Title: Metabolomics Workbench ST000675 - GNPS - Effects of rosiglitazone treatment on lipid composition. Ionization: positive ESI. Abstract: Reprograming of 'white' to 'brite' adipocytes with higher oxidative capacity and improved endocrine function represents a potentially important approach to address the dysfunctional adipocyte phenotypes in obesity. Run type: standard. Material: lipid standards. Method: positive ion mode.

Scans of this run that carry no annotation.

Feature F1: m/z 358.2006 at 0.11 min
341.0804 100
265.0446 1
256.9548 37
247.0459 2
229.0333 5
215.0183 1
214.9442 1
196.9106 1
165.0654 2
152.0552 4
98.9722 1

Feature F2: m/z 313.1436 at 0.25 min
205.0796 33
149.0170 100
91.0523 77
65.0420 1

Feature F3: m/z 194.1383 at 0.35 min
194.1412 100
150.1107 16
132.1103 12
132.0960 3
114.0877 8
70.0685 4

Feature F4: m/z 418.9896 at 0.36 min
418.9928 100
268.9983 63
254.9828 60
186.9942 69
172.9785 21
104.9924 34
90.9780 2

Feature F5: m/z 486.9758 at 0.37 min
486.9812 100
346.9821 9
322.9777 21
322.9143 8
269.0015 44
268.9881 8
262.9740 4
186.9917 32
104.9910 18

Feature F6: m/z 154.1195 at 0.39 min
136.0698 100

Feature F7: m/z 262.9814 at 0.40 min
262.9799 100
180.9811 13
142.9386 4
104.9931 49

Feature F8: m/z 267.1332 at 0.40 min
267.1327 100
188.9379 46
154.1239 41
119.0422 49
104.9932 34
98.9845 11

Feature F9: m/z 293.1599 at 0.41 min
232.9657 10
211.0972 16
149.0189 3
135.0080 14
134.9973 17
128.9528 100

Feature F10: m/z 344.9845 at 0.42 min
344.9869 100
328.0824 13
283.0128 8
262.9806 66
232.1457 5
128.9518 1
104.9915 15

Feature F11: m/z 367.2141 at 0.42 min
367.2108 27
306.8484 33
304.8954 25
285.1225 53
285.1121 24
284.9691 8
263.0170 100
220.9690 35
204.9805 27
202.9692 20
164.9198 30
128.9518 5
105.0300 24
84.0831 17

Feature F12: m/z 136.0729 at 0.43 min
136.0750 100
109.0102 3

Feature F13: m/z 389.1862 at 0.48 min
389.1861 100
345.0309 8
345.0214 25
282.9856 6
263.0211 9
128.9528 6
122.0627 10
121.0667 6
107.0776 11
106.0749 9
105.0704 38
79.0528 5

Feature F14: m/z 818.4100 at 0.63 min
818.4130 34
432.2397 49
415.2492 2
415.2118 100
404.2184 14
387.1821 35
281.1440 3
281.1313 2
267.1278 1
119.0857 10
105.0736 2

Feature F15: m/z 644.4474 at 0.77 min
644.4566 30
459.2756 13
230.2495 100
133.0851 3
89.0599 4

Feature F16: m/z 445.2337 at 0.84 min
445.2314 100
356.9671 6
341.0046 3
339.0163 8
297.0054 10
296.9117 8
236.9215 5
59.0830 7
59.0708 2
59.0636 14

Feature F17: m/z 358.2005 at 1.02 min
358.2037 13
341.0942 100
313.1411 4
297.8843 3
295.9570 1
256.9651 35
247.0497 3
229.0390 7
228.0877 5
215.0220 1
214.9578 1
196.9433 1
196.9159 3
182.0710 1
167.0873 2
166.0838 3
165.0680 7
154.9273 1
152.0614 5
149.0251 2
98.9752 3
91.0577 4

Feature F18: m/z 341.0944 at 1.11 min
341.0957 100
296.9600 4
247.0530 20
228.0946 13
194.9247 18
152.0603 16

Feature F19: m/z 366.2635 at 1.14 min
349.2061 4
282.1862 4
279.0934 46
243.9080 4
201.0527 4
201.0396 4
88.1134 100
88.0752 3

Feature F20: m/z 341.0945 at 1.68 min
341.0974 100
296.9601 3
296.8798 10
278.9587 10
247.0554 15
236.9256 6
229.0410 6
220.9541 12
218.9628 12
182.0716 3
152.0598 13

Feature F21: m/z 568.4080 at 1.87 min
568.4102 12
510.3575 100
492.3463 7
184.0735 14
104.1079 3

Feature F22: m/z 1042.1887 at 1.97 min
1042.1926 35
613.4600 2
533.3429 13
532.3395 100
524.3750 2
474.2697 3
473.2651 36
104.1085 2

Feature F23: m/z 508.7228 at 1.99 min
492.3391 100
379.1695 18

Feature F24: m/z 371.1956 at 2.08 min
355.0632 13
310.9659 18
267.8673 6
267.0110 6
266.9877 39
244.9142 16
222.9231 9
204.9751 15
149.0433 4
147.0657 8
73.0500 14
59.0653 100

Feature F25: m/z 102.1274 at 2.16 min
102.1297 87
74.1024 3
60.0923 3
60.0834 7
60.0486 100
58.0700 9

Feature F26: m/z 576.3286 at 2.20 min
531.9271 20
531.2963 53
531.2698 100
513.8940 49
397.1950 35
243.1085 23
235.1467 7
119.0885 38

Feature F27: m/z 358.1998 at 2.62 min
358.1984 20
341.0949 100
313.1473 7
265.0691 2
256.9661 21
233.0412 1
229.0306 2
228.0950 3
154.9389 2
152.0624 2
98.9768 2

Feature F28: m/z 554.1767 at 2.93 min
554.1810 35
537.1478 14
519.1453 7
503.1067 2
491.9451 1
445.1095 3
429.0899 3
385.8816 1
371.1012 100
355.0700 78
315.0942 3
297.0886 4
281.0508 26
266.9977 26
223.0627 28
207.0348 16
191.0027 2
73.0490 4

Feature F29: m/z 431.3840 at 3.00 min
431.3817 100
413.2395 14
244.1935 30
228.1910 3

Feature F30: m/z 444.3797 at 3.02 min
444.3792 100
399.2506 38
385.2263 3
384.0153 13
310.2184 12
277.2138 11
217.9650 15
175.9164 2
59.0677 5
59.0636 22

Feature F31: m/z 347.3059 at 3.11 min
330.0107 100
329.2995 74
327.2876 16
255.2610 42
254.0054 55
178.0585 35
174.9935 96
98.9837 78

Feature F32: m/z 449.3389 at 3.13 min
449.3366 15
389.2662 14
367.2803 100
315.2326 20
137.0246 1
104.9955 7
59.0622 8

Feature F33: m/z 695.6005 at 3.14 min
695.5993 29
580.5339 13
351.3092 100
351.1603 1
350.3095 2

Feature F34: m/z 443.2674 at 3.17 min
443.2717 96
383.2586 11
383.2379 5
309.2109 100

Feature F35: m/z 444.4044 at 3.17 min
444.4040 10
427.3881 5
426.2625 7
399.2772 5
399.2422 11
384.2484 21
383.2503 5
315.2469 4
310.2136 100
309.2057 41
199.0734 3
100.1110 8

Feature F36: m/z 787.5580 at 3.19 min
787.5647 81
727.5429 37
695.5027 4
667.4907 1
653.5328 1
653.5046 9
635.4965 15
443.2690 100
443.1975 1
401.2594 8
383.2493 9
309.2125 28

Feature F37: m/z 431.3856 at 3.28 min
88.1119 100

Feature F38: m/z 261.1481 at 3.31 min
261.1520 11
226.1592 7
220.0572 9
219.9630 5
201.0665 18
201.0344 22
200.9373 7
200.0586 15
160.0388 6
160.0293 16
160.0003 29
159.9732 8
159.0348 32
158.9970 23
157.0125 12
141.0442 3
141.0124 8
141.0010 18
140.0028 27
139.0063 8
99.9791 21
98.9751 100

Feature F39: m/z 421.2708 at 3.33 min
421.2657 49
384.9590 7
361.0533 7
360.9285 20
356.0930 24
338.9642 51
326.0390 48
316.9087 29
314.0074 13
300.9942 62
300.9453 9
300.9270 12
298.8983 6
272.9498 9
267.9560 6
257.0033 100
198.9546 10
169.0250 66
154.9309 13
128.9545 6
113.0038 8
112.9964 10

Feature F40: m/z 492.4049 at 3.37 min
492.4043 40
475.3007 100
475.2660 5
475.1968 3
475.1783 3
457.1852 3
419.2695 5
419.2466 10
419.2310 15
411.0922 31
399.0594 14
397.0726 6
383.0604 24
363.1718 88
325.2112 6
307.1120 22
307.1025 4
251.0474 20
152.0625 4
149.0250 4
102.1279 69
101.1177 6

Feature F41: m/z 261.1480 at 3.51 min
220.0918 5
216.9788 5
202.0453 5
201.0583 11
200.9736 10
200.0511 3
200.0187 8
160.0359 24
160.0194 7
160.0014 12
159.9724 7
159.0310 14
158.9959 18
157.0162 9
141.0420 7
141.0045 10
140.9577 12
140.0054 21
138.9985 18
99.9778 18
98.9759 100
96.9582 5

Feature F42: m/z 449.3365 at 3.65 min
449.3392 100
59.0642 59

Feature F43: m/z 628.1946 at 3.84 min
628.1949 68
611.1724 6
593.1591 6
445.1176 26
429.0872 13
389.1096 4
371.1018 98
355.0709 100
341.0185 19
297.0866 5
281.0517 22
266.9984 22
265.0226 1
248.9887 2
241.0764 4
223.0637 23
221.0832 1
207.0328 8
190.9995 1
149.0455 2
147.0672 1
73.0487 3

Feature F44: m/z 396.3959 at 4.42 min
396.3973 100
351.3463 4
295.1931 7
59.0634 100

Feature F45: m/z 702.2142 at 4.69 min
702.2141 100
685.1866 3
667.1822 12
651.1426 1
519.1424 2
503.1103 1
445.1200 35
429.0902 40
389.1108 1
371.1019 53
355.0711 61
341.0193 30
324.9890 2
315.0941 2
297.0811 9
281.0512 19
266.9996 12
223.0636 12
207.0329 5
149.0464 1
147.0656 1
73.0483 1

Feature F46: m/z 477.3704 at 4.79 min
477.3645 100
59.0622 42

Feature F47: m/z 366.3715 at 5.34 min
366.3726 35
349.3474 6
349.3027 6
349.2766 2
331.2709 2
324.1972 2
315.0229 2
307.2123 3
306.0297 2
282.1821 3
279.0934 100
278.2130 5
257.2138 3
239.1576 2
223.1135 7
223.1020 4
223.0643 8
222.1200 4
201.0442 16
149.1360 5
88.1134 38
84.0853 2

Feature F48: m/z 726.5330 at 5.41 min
336.1205 17
335.1314 9
74.0969 100

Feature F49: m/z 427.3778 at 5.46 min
185.1199 100

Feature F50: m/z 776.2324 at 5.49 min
776.2307 100
741.1949 14
725.1769 1
593.1663 1
519.1394 5
503.1075 14
445.1210 20
429.0885 19
415.0379 3
389.1125 2
371.1012 36
355.0693 36
341.0186 15
326.9661 1
297.0806 5
281.0506 16
266.9980 7
223.0630 6
221.0822 1
207.0313 2
149.0439 1
147.0639 1

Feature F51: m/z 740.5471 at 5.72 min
740.5540 100
557.5342 5
557.5140 1
88.1141 17

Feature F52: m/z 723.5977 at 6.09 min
723.6038 100
664.5277 27
540.5390 17
540.5186 6
186.0785 2

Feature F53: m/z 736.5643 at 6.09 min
736.5625 100
707.0358 11
696.4675 5
696.4264 1
534.5208 8
516.5356 2
516.5127 9
469.8039 2
294.2945 1
294.2815 2

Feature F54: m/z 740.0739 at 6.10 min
740.0651 1
681.5112 8
680.4993 100
557.5107 6
556.5085 65
534.5139 2
516.5100 2
146.9808 2

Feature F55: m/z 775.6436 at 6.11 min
775.6474 13
717.5919 100
699.5825 1
184.0728 23

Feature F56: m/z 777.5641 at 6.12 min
777.5544 10
747.5582 11
739.5887 2
739.5671 6
719.5967 100
718.5919 24
680.5153 2
556.5146 4
186.0781 3
185.0748 5
184.0738 18

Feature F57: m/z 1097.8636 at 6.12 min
1097.8617 54
740.5848 4
739.5734 100
680.4996 21
556.5063 8

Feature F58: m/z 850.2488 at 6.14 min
850.2550 100
815.2122 14
799.2151 1
577.1274 2
519.1461 2
503.1104 5
463.1349 2
445.1233 18
429.0907 17
415.0385 2
389.1176 1
371.1022 34
355.0694 47
341.0185 12
324.9851 1
297.0870 4
281.0510 11
267.0003 5
223.0634 5
221.0857 1
207.0338 2
147.0662 1

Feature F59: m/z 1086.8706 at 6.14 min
1086.8679 44
740.5923 3
740.5731 4
739.5778 57
739.5496 11
718.5750 6
717.5967 100
680.5140 6
680.4811 15
184.0726 14

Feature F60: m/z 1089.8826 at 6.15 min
741.5913 4
740.6039 7
740.5693 4
739.6118 3
739.5759 100
723.6063 20
723.5766 2
680.5168 16
556.5091 3

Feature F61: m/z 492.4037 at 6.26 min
492.4036 55
475.2991 78
475.1848 3
419.2359 56
411.0977 31
399.0723 1
397.0758 6
383.0303 4
369.0560 4
369.0216 5
369.0056 10
363.1752 81
307.1100 29
251.0466 21
102.1283 100
101.1099 1
100.1160 1
88.1156 3

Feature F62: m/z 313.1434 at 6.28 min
313.1416 40
205.0865 60
149.0202 94
128.9504 3
121.0271 9
91.0570 100

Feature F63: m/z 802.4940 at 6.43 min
802.5004 100
715.4588 31
579.5265 3
532.2496 18
532.2178 8
445.2059 20
223.9715 7
118.9227 2
